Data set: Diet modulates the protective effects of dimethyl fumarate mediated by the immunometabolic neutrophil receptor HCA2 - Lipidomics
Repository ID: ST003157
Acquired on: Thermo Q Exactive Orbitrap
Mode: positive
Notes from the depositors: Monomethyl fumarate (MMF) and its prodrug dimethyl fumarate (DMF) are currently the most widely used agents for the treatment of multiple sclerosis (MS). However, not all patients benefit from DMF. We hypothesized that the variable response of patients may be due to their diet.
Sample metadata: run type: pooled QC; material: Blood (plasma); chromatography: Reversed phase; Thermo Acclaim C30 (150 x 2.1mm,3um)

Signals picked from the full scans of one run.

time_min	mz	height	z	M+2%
4.02	1058.7208	3.8e6	2	-
4.02	1019.6995	3.1e6	1	-
4.02	1661.0603	2.4e6	1	-
4.02	1045.7119	2.3e6	-	-
4.02	261.9290	2.0e6	-	-
4.02	447.2837	1.1e6	-	-
4.02	1100.6427	1.1e6	-	-
4.07	1095.7278	6.4e6	1	-
4.07	1005.6821	4.4e6	1	-
4.07	808.0304	3.8e6	2	-
4.07	1103.7045	3.6e6	-	-
4.07	1083.7235	1.9e6	-	-
4.07	1139.7045	1.2e6	-	-
4.07	282.2775	1.1e6	-	-
4.07	868.5965	1.1e6	-	-
4.07	616.4122	9.2e5	3	-
4.09	563.3286	3.1e6	-	-
4.09	540.3276	2.0e6	-	-
4.09	828.0490	1.3e6	-	-
4.15	572.3662	9.7e6	1	-
4.15	614.3382	4.7e6	1	-
4.15	513.2936	1.6e6	-	-
4.15	549.3591	1.4e6	-	-
4.15	504.3033	1.3e6	-	-
4.15	465.2329	6.2e5	-	-
4.18	594.4107	4.2e6	-	-
4.18	914.3391	4.3e5	-	-
4.22	576.4012	1.7e6	1	-
4.22	652.4972	3.2e5	-	-
4.24	408.3074	2.9e6	1	-
4.24	793.6261	2.5e6	1	15
4.24	771.6443	2.1e6	1	-
4.24	406.2916	9.8e5	1	-
4.24	266.1718	8.2e5	-	-
4.24	250.1769	4.7e5	-	-
4.24	432.3869	4.1e5	-	-
4.24	974.6607	3.5e5	2	-
4.27	628.1937	5.8e6	1	41
4.27	366.2185	8.5e5	-	-
4.27	371.1003	5.5e5	-	-
